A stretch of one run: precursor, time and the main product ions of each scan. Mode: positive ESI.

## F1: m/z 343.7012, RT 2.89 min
M/Z,height
311.1788,379
253.0914,375
243.1312,810
231.1565,382
230.1561,1813
230.1107,519
229.1529,10000
225.0998,533
214.1288,2020
213.1574,822
213.0862,938
211.1423,242
199.1824,282
197.1018,682
186.1372,312
169.1084,661
164.0826,528
140.0823,305
132.1004,305
116.0696,2913
86.0973,468
84.0421,256

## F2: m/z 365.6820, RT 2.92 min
M/Z,height
340.1292,1743
246.1301,402
245.1657,1201
245.1261,1205
244.1643,10000
243.0766,1794
230.1568,374
229.1512,1207
226.1538,961
218.1411,482
217.1319,2083
215.0842,2075
209.1244,327
195.0712,410
168.0851,674
167.0795,7451
147.1094,864
130.0846,406
129.0990,801
120.0655,488
116.0703,665
104.0508,478

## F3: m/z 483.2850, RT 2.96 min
M/Z,height
483.2849,390
474.7775,250
474.2794,311
424.7485,174
421.2828,296
409.2438,309
391.2303,284
317.1900,186
316.1830,968
312.1897,231
308.1948,463
294.1769,176
247.1259,229
230.1150,173
216.1403,1213
215.1369,10000
212.1458,245
211.1436,1147
195.1124,209
183.1480,536
169.1310,211
86.0986,184

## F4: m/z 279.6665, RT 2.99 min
M/Z,height
267.2032,258
264.1445,685
263.1376,1549
200.1485,516
199.1418,4141
197.1267,1857
195.1164,509
183.1300,861
182.1162,1470
180.1062,377
172.1513,1022
171.1490,4927
169.1337,1043
167.1113,954
167.0890,660
166.0846,7959
121.0825,584
120.0804,10000
116.0666,219
103.0544,771
98.0582,280
86.0999,384

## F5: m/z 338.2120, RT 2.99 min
M/Z,height
324.2282,262
287.1806,214
279.1437,511
261.1298,687
251.1482,433
244.1303,295
238.1385,378
237.1313,3198
234.1464,197
233.1406,597
223.1545,249
220.1034,726
217.1369,278
211.1404,477
209.1380,553
183.1425,254
171.1087,206
166.0612,1220
166.0389,208
117.0768,579
116.0705,10000
110.0697,206

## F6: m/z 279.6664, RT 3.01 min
M/Z,height
269.1942,449
266.1840,704
263.1356,2321
200.1431,1630
199.1438,5444
199.0982,546
197.1270,1595
183.1282,877
182.1122,1588
180.1022,463
172.1551,718
171.1484,6846
169.1319,1796
168.1104,449
167.0921,1567
166.0861,7617
149.0622,635
144.0800,760
131.0463,504
126.0546,587
120.0796,10000
86.0986,1167

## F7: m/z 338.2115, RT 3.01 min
M/Z,height
335.1148,454
334.1530,416
298.1800,522
279.1437,1088
262.1120,447
261.1345,1379
251.1547,677
238.1248,652
237.1325,3953
233.1334,454
230.1574,472
220.1038,1343
209.1417,627
192.1026,441
187.0855,416
184.1435,504
171.1090,404
166.0628,2250
164.1197,615
117.0716,1709
116.0698,10000
86.0957,410

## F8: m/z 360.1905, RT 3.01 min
M/Z,height
360.1905,10000
358.2197,1277
358.1374,978
343.1816,702
326.1690,794
286.1178,690
263.1355,4338
261.1211,656
244.1301,898
229.1497,782
212.1521,668
202.0665,690
201.1146,748
189.1224,714
188.0655,886
187.1397,702
187.0961,771
175.1124,645
167.1220,1036
143.1210,748
130.0655,1370
128.0708,886

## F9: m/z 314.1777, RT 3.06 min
M/Z,height
312.1697,439
302.1439,747
283.1341,388
252.1344,1312
246.1304,1261
245.1256,7349
229.1521,2139
229.1054,519
227.1159,399
222.1060,354
218.1337,2196
217.1324,10000
173.1138,399
172.1126,354
155.0814,1016
132.0979,547
127.0864,1050
120.0796,411
117.0747,417
116.0739,685
87.0981,371
86.0969,3132

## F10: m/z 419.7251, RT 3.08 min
M/Z,height
399.1591,584
365.2190,1219
349.1901,597
338.2321,739
337.2243,1044
260.1172,493
252.1385,525
245.1246,551
232.1174,895
231.1170,1271
230.1096,10000
229.1515,1057
223.1457,532
217.1320,1096
213.0875,1265
212.1000,674
184.1518,875
183.1483,1031
175.1234,519
156.0867,564
155.0722,1245
116.0724,1070

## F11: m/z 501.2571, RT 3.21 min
M/Z,height
453.2369,276
408.1896,510
365.2180,293
340.1561,545
338.2239,236
337.2201,491
301.1894,423
261.1216,347
252.1288,317
245.1279,375
240.1716,394
233.1278,421
232.1211,280
231.1138,1036
230.1122,10000
226.1212,570
217.1241,442
215.1373,1621
213.0843,870
183.1439,808
173.1270,817
155.0821,440

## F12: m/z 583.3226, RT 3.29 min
M/Z,height
581.3290,1370
580.3301,1344
441.2551,1242
440.2502,2216
415.2264,1165
342.1723,1255
326.2021,2048
297.1232,1486
263.1395,1575
245.1182,3047
244.1331,2292
238.1179,1216
231.0919,2139
230.1604,3533
230.1146,2996
229.1591,10000
217.1306,1895
204.1021,1267
187.1140,1934
183.1536,1997
159.0956,1575
116.0730,3867

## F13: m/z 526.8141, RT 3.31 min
M/Z,height
526.8186,877
425.2096,936
410.2443,977
397.2795,3044
376.2113,632
344.2446,677
302.1516,1519
284.1950,4028
284.1333,536
245.1870,1350
244.1236,646
230.1555,1109
229.1519,10000
213.1563,1259
213.1236,637
186.1370,641
185.1650,991
185.1268,4714
183.1500,764
157.1342,614
155.0828,1059
116.0711,541

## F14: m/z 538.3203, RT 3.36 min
M/Z,height
538.3202,1423
535.3112,340
429.2397,413
328.2190,993
324.1889,390
322.2076,330
316.1937,387
284.1160,696
263.1263,480
261.1482,323
245.1138,463
244.1228,627
230.1509,360
230.1134,317
229.1511,1243
217.1087,477
216.1391,1243
215.1365,10000
195.1119,320
183.1452,630
183.1114,323
116.0706,1017

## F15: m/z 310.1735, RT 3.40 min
M/Z,height
310.1708,10000
295.1593,493
281.1142,446
272.1743,512
264.1581,530
263.1333,456
255.1858,428
226.1193,493
207.0776,512
193.0957,1246
190.0533,586
184.1515,502
167.1166,428
166.0803,707
165.1024,1824
147.0700,530
128.1136,670
120.0796,1888
120.0582,660
95.0718,363
94.0621,586
86.1014,437

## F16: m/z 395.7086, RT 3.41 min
M/Z,height
394.1908,910
376.1996,1107
360.1906,854
351.2244,2129
350.2119,2158
302.1346,863
284.1225,826
261.1233,2205
252.1225,882
251.1433,900
247.1428,1313
238.1240,807
237.1295,2964
230.1513,2505
229.1540,10000
229.1207,1210
217.1354,1652
183.1426,1116
167.0833,1163
136.0735,1388
118.0851,1576
116.0668,1323

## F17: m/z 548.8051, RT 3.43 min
M/Z,height
455.2637,833
365.2121,1472
355.1583,1016
342.1819,1071
337.2185,2404
270.1789,1206
264.1451,976
263.1373,2971
252.1320,1143
246.1230,1400
245.1141,9780
244.1243,1721
243.1620,1663
231.0950,3315
230.1115,10000
229.1536,4597
217.1293,1289
213.0838,1476
211.1416,1381
195.1170,984
183.1507,1678
171.1115,2122

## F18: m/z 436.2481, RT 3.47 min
M/Z,height
371.2037,3691
321.1667,2791
291.1802,3176
256.0924,3562
246.1278,3433
245.1300,3477
244.1260,5410
231.1173,3005
231.0841,3262
229.1498,10000
228.0990,2747
217.1355,4978
212.9432,2791
211.1289,2876
201.1302,3606
200.1160,2791
197.1245,3433
185.1594,6782
148.0405,3647
132.1039,6011
132.0875,3477
118.0895,3176

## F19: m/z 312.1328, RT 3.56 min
M/Z,height
312.1286,10000
295.1045,5366
295.0694,2017
266.1194,853
259.1173,1851
235.0744,1102
233.1049,811
214.0447,1310
212.0158,1060
188.0697,873
187.1331,1372
182.0920,1289
168.0795,1122
167.0724,1122
165.0695,1039
164.0668,790
156.0786,1788
143.0468,1248
139.0539,1039
118.0651,1019
116.0750,3118
91.0544,1060

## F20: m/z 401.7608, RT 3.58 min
M/Z,height
379.2608,354
376.2025,1277
365.2345,387
364.2371,1519
362.1741,399
346.2273,354
279.1387,624
264.1365,367
263.1392,411
261.1333,451
252.1466,367
251.1475,3591
249.0963,648
245.1039,379
235.1223,508
234.1246,834
230.1573,1192
229.1518,10000
211.1406,552
190.1286,463
116.0695,1104
110.0728,403

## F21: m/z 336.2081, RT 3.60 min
M/Z,height
334.2158,4934
299.1472,3247
294.1919,4026
290.1337,3376
279.1607,5518
261.1424,4285
235.1060,4092
220.1044,4285
213.0634,4609
212.1071,3247
212.0876,3506
199.1387,7598
195.0796,3442
192.1391,3701
171.1411,6494
170.0601,4155
159.1132,3767
157.0750,4546
132.1027,10000
120.0773,5063
104.0595,3896
86.0972,4546

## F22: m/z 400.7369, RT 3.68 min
M/Z,height
362.1803,3921
353.1865,1403
334.1853,2130
271.1017,1506
267.1097,1532
249.1385,1870
244.1242,1506
239.1204,1428
229.1484,5532
217.1389,3013
211.1350,1741
193.0594,1870
188.0684,1481
183.1403,2234
175.1080,3196
168.1014,1377
147.0698,2416
134.0676,1403
117.0753,1688
116.0710,10000
110.0709,4260
86.0852,1377

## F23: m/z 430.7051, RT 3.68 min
M/Z,height
429.1775,2681
415.2427,2400
358.1394,3359
327.1633,2881
248.1283,3240
247.1119,3440
244.1319,3120
244.0942,2400
240.1101,3201
229.1507,10000
223.1577,3640
215.1396,3240
213.0817,2480
212.0930,2881
183.1408,2440
183.1126,2639
174.0582,2639
168.0697,2360
153.1003,2400
148.0762,3120
148.0395,3401
86.0988,2720

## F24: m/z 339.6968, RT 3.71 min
M/Z,height
327.2159,551
325.2026,1753
294.1139,516
241.1149,534
240.1097,578
239.1140,507
226.1055,765
213.1101,1299
212.1160,8374
211.1464,569
206.1221,632
195.0911,1166
189.1502,659
186.1110,801
185.1017,1842
184.0978,792
183.1522,489
183.0946,587
166.0880,632
117.0824,551
116.0704,10000
105.0328,596

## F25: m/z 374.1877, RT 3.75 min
M/Z,height
356.1548,624
310.1445,545
280.1277,589
279.1442,993
263.1365,8530
261.1216,747
259.1379,1986
233.1306,1520
231.1450,1617
229.1523,677
224.0518,580
217.1306,2091
203.1493,554
183.1478,606
174.1269,10000
167.0783,984
137.0746,624
136.0762,1766
130.0560,641
116.0700,1846
115.0795,712
106.0604,633

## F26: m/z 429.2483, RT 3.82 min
M/Z,height
429.2486,10000
316.1623,3701
312.1658,1884
298.1776,4443
284.1792,875
281.1188,889
270.1837,849
269.1290,862
263.1338,809
229.1533,2705
227.1530,4390
216.1425,1525
215.1384,1180
206.0959,796
197.0878,889
171.0911,2029
169.1342,836
169.0828,862
163.9971,729
120.0754,1750
116.0731,1101
86.0886,743

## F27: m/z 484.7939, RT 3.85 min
M/Z,height
397.2433,3921
362.1561,2191
349.2060,2098
286.1645,2346
276.1447,1914
245.1013,2222
244.1214,2068
242.0864,4136
229.1543,10000
221.0885,2161
215.1415,2253
213.1353,2346
211.1392,2130
200.1215,3240
199.1062,2191
184.0764,1975
182.0841,2068
170.0672,2377
132.0824,2377
116.0716,5986
110.0700,2346
86.0922,2964

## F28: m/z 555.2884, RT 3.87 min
M/Z,height
553.3232,1810
553.2515,1335
552.2494,4170
360.1864,3264
326.2014,5415
326.1732,2136
318.1773,1765
283.1091,2003
264.1321,9927
247.1465,2047
245.1079,3042
244.1257,1528
236.1392,10000
230.1571,1514
229.1536,5859
223.1051,3250
219.1035,3101
215.1402,4912
211.1452,1854
163.0488,2360
120.0789,3577
116.0724,5327

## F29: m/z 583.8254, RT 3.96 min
M/Z,height
455.2619,2401
435.2427,1232
360.1900,5352
345.1864,2465
344.1777,10000
342.1785,1283
326.1638,1346
263.1422,2377
245.1179,3774
244.1305,1893
242.1594,2732
241.1568,6406
230.1084,1842
229.1523,3584
229.1189,2808
227.1048,2135
217.1308,1538
213.1570,3838
211.1433,1398
199.1099,1969
195.1081,1259
120.0792,1423

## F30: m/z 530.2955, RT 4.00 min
M/Z,height
530.3016,8979
504.1689,1418
428.2180,1443
336.1749,1467
326.2083,3633
308.1702,1368
302.1483,3259
274.1404,1368
261.1470,2040
260.1049,1542
252.1282,1766
248.0985,1692
230.1545,1343
230.1197,1393
229.1544,10000
228.1131,1443
227.1226,1865
195.1481,1542
186.1280,1343
172.0430,1418
127.0918,1940
116.0706,1841

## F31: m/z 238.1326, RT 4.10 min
M/Z,height
238.1314,10000
224.1124,73
223.1069,158
211.0715,56
206.0879,68
197.1128,97
181.0730,53
177.0541,56
168.0854,99
164.0744,112
163.0720,1340
156.0805,70
142.0650,58
139.0800,85
131.0721,59
125.0980,64
121.0772,196
117.0951,100
105.0298,179

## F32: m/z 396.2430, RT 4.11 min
M/Z,height
354.1340,786
353.1933,1143
325.1970,2771
314.1322,743
280.1743,714
280.1382,1157
277.0471,986
244.1276,786
230.1544,1757
229.1500,10000
213.1236,1028
212.1145,3601
211.1422,972
198.1100,800
195.0855,886
185.1133,872
179.0540,829
173.0948,771
169.0408,743
154.0838,1014
116.0681,2300
86.0981,1043

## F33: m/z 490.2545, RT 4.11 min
M/Z,height
488.1805,997
471.2162,701
391.2235,903
359.1587,4097
344.1730,997
325.1294,741
279.1560,809
257.0604,849
255.1285,755
251.1403,795
245.1263,782
233.1044,728
231.1768,1051
230.1526,1510
229.1530,10000
223.1465,970
196.1223,701
183.1060,714
173.1111,755
136.9457,1064
87.0480,755
86.0895,714

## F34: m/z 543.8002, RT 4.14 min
M/Z,height
542.2431,977
533.2224,837
505.2287,1053
477.2397,1041
473.2608,1205
461.2571,1078
429.7220,1003
428.2902,1066
409.1905,850
408.1604,914
392.1581,1129
326.2039,1041
300.1890,914
244.1169,1193
235.0830,914
233.1329,1256
229.1487,6191
215.1476,1142
211.1451,1231
193.1321,914
136.0755,1561
116.0706,10000

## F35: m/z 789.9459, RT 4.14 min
M/Z,height
789.9385,2891
514.3594,2520
493.2516,2944
440.2484,2546
360.1904,6152
345.1807,3289
344.1845,3369
340.1504,3342
326.1951,3528
308.1588,2651
271.1470,2651
245.1171,3794
229.1535,2520
223.1021,2573
217.1346,2759
216.1266,2839
205.0862,3076
186.1156,2520
185.1622,10000
185.1233,2494
183.1460,2732
116.0709,3501

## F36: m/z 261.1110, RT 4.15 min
M/Z,height
261.1070,10000
214.1306,1219
166.0708,434
155.0726,971
152.9694,764
120.0808,1384
105.0705,1447

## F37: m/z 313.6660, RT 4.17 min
M/Z,height
301.1287,4409
295.2026,1595
280.2942,1003
274.1331,1219
273.1326,10000
267.1571,1488
252.1465,878
230.1492,825
217.0739,1505
217.0391,932
213.1484,825
206.0625,2275
201.1725,1219
200.1639,1039
183.1468,1505
178.0607,1488
173.1161,1165
171.1261,878
167.1463,1129
160.0440,1290
116.0702,9536
109.1053,1039

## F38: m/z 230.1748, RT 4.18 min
M/Z,height
230.1715,9404
213.1759,769
213.0393,1099
211.1373,769
211.1159,2131
185.8469,330
185.1707,725
184.1660,4241
181.0952,593
181.0784,791
172.0800,1187
169.0954,791
133.1057,2439
132.1027,10000
99.0784,769
86.0970,1714

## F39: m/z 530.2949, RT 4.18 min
M/Z,height
530.2954,5923
513.2886,2063
459.2143,2063
426.1548,1699
380.1793,1650
377.2201,1481
302.1438,1432
284.1360,1650
274.1389,1675
245.1243,1602
244.1463,1675
230.1559,2622
230.1156,2500
229.1553,10000
229.1218,2087
227.1161,1383
211.1473,1383
185.0780,1796
183.0948,1359
133.0871,1748
131.0676,1602
131.0549,1407

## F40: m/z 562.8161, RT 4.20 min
M/Z,height
554.3275,3118
545.1865,2305
455.2560,3896
427.2576,3215
345.1828,2825
344.1801,10000
342.1728,2435
336.2209,2273
316.1476,2566
306.1356,2305
247.1268,2566
245.1244,4578
229.1554,2273
229.0894,2435
227.0961,4448
217.1267,2759
199.1090,5972
195.1137,2954
184.0813,2793
171.1482,6069
116.0668,2467
87.1003,2402

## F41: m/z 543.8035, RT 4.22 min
M/Z,height
506.2578,963
505.2649,750
489.2760,896
480.4914,907
471.2359,918
453.9654,1243
358.1992,739
339.2035,1030
326.1956,739
296.1677,762
288.1512,817
261.1354,1075
255.0878,851
245.1084,1702
244.1259,806
234.1296,930
233.1402,4480
229.1545,5522
133.0848,739
127.0835,762
117.0797,784
116.0699,10000

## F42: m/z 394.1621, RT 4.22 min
M/Z,height
394.1641,10000
348.1608,1465
342.1876,1465
335.0956,1750
331.1633,1393
317.1274,1821
316.1363,2285
304.1288,3606
293.1361,1608
292.1313,3572
264.0979,2393
262.0950,1500
258.1231,1465
258.0658,1536
229.1568,1465
222.0883,2357
217.0767,1393
212.1177,1536
201.1309,1571
185.1328,1428
170.0948,2036
166.0500,2142

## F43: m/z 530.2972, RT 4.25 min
M/Z,height
528.2837,2416
528.1175,2268
527.2786,3235
446.1934,2230
409.2444,2861
377.2303,2230
360.1903,3643
355.1703,2825
299.1324,2900
271.1396,5093
264.0854,2416
257.1253,2416
253.1232,2454
246.1322,2343
245.1279,2566
230.1056,5093
229.1539,10000
227.1091,5464
169.0756,2416
147.0057,2490
132.0848,2379
116.0753,2490

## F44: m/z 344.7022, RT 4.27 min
M/Z,height
331.1581,2160
327.1931,3581
300.1741,2160
300.1492,1875
298.1649,2387
249.1592,10000
248.0944,3012
244.1284,3695
237.1180,2444
231.0751,4944
229.1519,8355
229.0969,3296
227.1837,2842
227.0757,3296
223.1470,2444
215.1044,6079
189.0899,2216
187.1257,1933
147.0752,4774
116.0642,1988
95.0859,3126
87.0587,2330

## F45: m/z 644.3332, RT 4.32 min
M/Z,height
644.3318,3523
513.2349,535
493.2573,382
493.2230,462
416.1852,1304
388.1831,801
384.1565,300
381.1713,379
380.1698,318
372.1612,331
360.1946,337
340.1855,1818
283.1081,801
257.1513,1306
255.1166,973
241.1150,352
230.1577,2050
230.1200,318
229.1547,10000
229.1023,520
213.1174,398
104.0481,312

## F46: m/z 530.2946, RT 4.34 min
M/Z,height
530.2957,5508
518.3011,1270
391.2738,984
351.1148,1234
339.1976,1002
302.1473,1395
302.1076,1216
299.1339,4705
285.1353,1377
284.1322,1216
271.1414,3667
263.1445,1074
255.1091,1020
244.1234,1503
239.0851,1216
229.1502,10000
201.0972,1395
200.0737,2646
200.0456,1055
176.1073,1091
155.0813,1431
133.0990,1020

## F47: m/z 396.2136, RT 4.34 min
M/Z,height
396.2171,1449
394.1457,1477
381.1881,1676
353.1378,9121
333.1501,1534
326.1451,1620
325.1430,7729
306.2467,1676
292.3184,1960
292.1321,1505
283.1361,1449
258.0824,1392
258.0585,3323
249.1905,1676
240.0553,1648
234.1454,1562
230.1525,1505
229.1502,10000
213.0634,2783
181.0822,1847
164.0495,1989
86.0969,1421

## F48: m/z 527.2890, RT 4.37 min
M/Z,height
376.2163,1245
331.1213,1094
327.2114,1035
308.1412,1169
301.1385,1334
299.1356,3914
273.1335,1334
254.0564,900
241.1301,914
231.1808,1185
229.1544,10000
229.1068,1530
221.1418,825
215.1352,840
200.0686,2610
200.0297,930
173.0830,930
172.0808,1185
169.1328,1080
155.1084,840
124.0454,884
116.0682,1349

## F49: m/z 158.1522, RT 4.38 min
M/Z,height
158.1505,10000
130.0606,706
112.0777,1060
102.0874,257

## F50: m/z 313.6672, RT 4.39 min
M/Z,height
302.1319,1268
301.1295,3308
301.0879,441
274.1397,1599
273.1330,6934
273.0796,612
232.1064,320
231.1201,1400
218.0705,292
217.0789,468
211.1402,1218
206.0507,397
205.0462,353
188.0502,805
184.1477,397
183.1491,562
164.9577,375
160.0507,314
138.0514,325
117.0722,915
116.0691,10000
86.0909,430

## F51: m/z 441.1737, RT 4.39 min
M/Z,height
439.2776,3254
439.2382,1432
393.0231,1381
329.0990,1432
324.0895,1666
300.1836,1302
296.0981,1562
294.1219,1953
294.0451,1537
267.1376,2318
266.1261,10000
245.1326,1666
234.1260,1381
213.0871,1562
212.1492,2135
211.1420,1537
192.0651,1666
189.1573,2734
187.0819,1224
184.0703,1719
183.1483,1588
89.0450,1875

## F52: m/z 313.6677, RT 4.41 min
M/Z,height
308.0671,540
302.1458,485
301.1230,2189
301.0705,357
274.1352,1465
273.1324,3845
273.0965,412
259.1189,339
232.1097,357
231.1011,385
217.0717,815
212.1461,668
211.1481,439
206.0533,1493
192.1323,320
189.0722,339
188.0448,1658
183.1464,540
170.0717,412
163.0668,513
117.0767,403
116.0696,10000

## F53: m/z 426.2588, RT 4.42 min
M/Z,height
347.1746,1285
322.1350,1899
312.1036,1537
310.1825,1396
309.1767,3074
309.1542,2039
306.1793,1537
292.1520,1368
281.1378,1340
262.1276,1620
245.0859,1285
240.1417,1453
230.1008,1481
216.1458,1340
215.1384,10000
215.0946,2207
211.1412,1620
191.0809,2039
184.1324,3604
182.0997,1676
148.0617,1592
116.0508,2318

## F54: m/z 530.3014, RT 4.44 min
M/Z,height
530.2941,5835
365.1750,2236
364.1790,3115
337.2340,3115
336.0607,2324
321.2686,3464
310.1161,2983
302.1465,6313
292.1169,2500
286.0876,2236
256.1317,2720
253.1617,2280
252.0973,3420
245.1701,2808
245.1144,2192
230.1577,2192
229.1521,10000
223.1020,1974
217.0861,1930
215.1381,2544
207.0778,2062
183.1348,2150

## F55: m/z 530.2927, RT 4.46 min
M/Z,height
528.3373,1528
492.3276,1893
449.2418,2192
435.2061,1694
430.2259,2260
420.1532,1528
376.1999,2426
322.1147,1594
320.1565,1794
318.1308,2491
282.1438,2192
256.1105,2026
246.1479,1827
240.1134,1594
240.0659,1694
230.1525,1495
230.1126,1462
229.1544,10000
229.0043,1561
215.1336,1462
184.0690,1760
116.0612,3389

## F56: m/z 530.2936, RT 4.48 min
M/Z,height
530.2942,3193
528.3364,1466
528.2726,2313
473.2813,1628
388.2013,1824
382.2163,1498
376.1844,1726
348.6832,1792
283.1117,1498
283.0855,1564
274.1500,1531
254.0030,1433
251.1220,1726
230.1537,4170
230.1147,2280
229.1538,10000
229.1084,2737
219.1243,2019
211.1416,1824
159.0857,1597
155.0850,1531
127.0608,2671

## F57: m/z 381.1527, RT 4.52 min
M/Z,height
381.1512,10000
357.0876,1099
355.1529,1166
348.1725,1726
301.1211,1547
278.1471,1121
273.1421,2197
260.1181,1188
255.1088,1659
244.1159,1031
232.1377,1233
231.1227,3252
229.1645,1323
229.0637,1054
226.1352,1547
193.0813,1503
188.0424,1054
186.0954,964
182.0829,1323
158.0325,1099
106.0411,1144
105.0338,6504

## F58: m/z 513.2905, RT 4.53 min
M/Z,height
455.2693,2050
428.2675,1333
414.7011,1678
388.7172,1357
364.1176,1482
360.1783,1357
355.1548,1506
342.1918,1482
297.1713,1407
271.1708,1357
255.0992,1482
246.1329,1482
245.1139,10000
229.1543,4248
229.1320,1333
217.1336,2617
213.1298,2791
199.1458,1729
170.1369,1729
148.0621,1654
120.0791,1753
91.0534,1876

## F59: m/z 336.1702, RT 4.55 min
M/Z,height
336.1721,10000
334.2860,464
331.1198,2218
329.1237,894
314.0910,1324
290.1653,2185
222.1019,1126
201.1169,1357
189.0533,1060
178.1401,1292
166.0439,1192
86.0989,1357

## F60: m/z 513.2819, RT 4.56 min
M/Z,height
486.2715,1981
456.2602,1119
455.2336,1142
428.2595,1282
396.2581,1119
359.2212,1119
344.1342,1119
295.1651,4824
270.9749,1725
255.1032,1399
246.1072,1422
245.1143,10000
244.1227,1445
233.1213,1328
230.1540,1282
229.1489,4614
217.1297,1655
213.1256,1049
199.1416,1189
195.1122,1049
173.1581,1096
171.1358,3008

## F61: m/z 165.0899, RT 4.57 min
M/Z,height
165.0892,10000
135.0788,597
123.0443,773
120.0806,1167
119.9957,1058
79.0545,855

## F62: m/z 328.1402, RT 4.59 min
M/Z,height
311.1489,3010
310.2141,3271
310.1235,6953
298.1330,10000
289.1277,2639
285.2772,2825
253.1273,2751
250.1071,2715
244.1294,6284
239.1158,4646
238.1091,4758
231.1021,2416
221.0954,2825
219.0930,2454
215.0946,4275
213.1616,3533
210.0624,2527
209.1063,4758
208.0941,2639
186.1497,2527
185.1618,4722
103.0762,2937

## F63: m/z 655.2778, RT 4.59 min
M/Z,height
655.2778,10000
652.4069,1129
597.2715,762
596.2656,1108
595.2580,755
581.2269,589
542.6605,436
537.2580,706
537.2275,762
525.1852,416
523.2426,706
478.2363,436
468.1999,464
466.2699,609
451.2982,450
409.2786,547
277.1417,422
275.0855,478
244.1298,644
229.1552,499
183.1494,499
116.0534,478

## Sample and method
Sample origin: Staphylococcus warneri
Instrument: maXis
Medium: Tryptic Soy Broth
Material: bacterial culture supernatant extract
Setting: healthy human skin isolate
Extract: methanol
Project: Staphylococcus healthy skin isolates
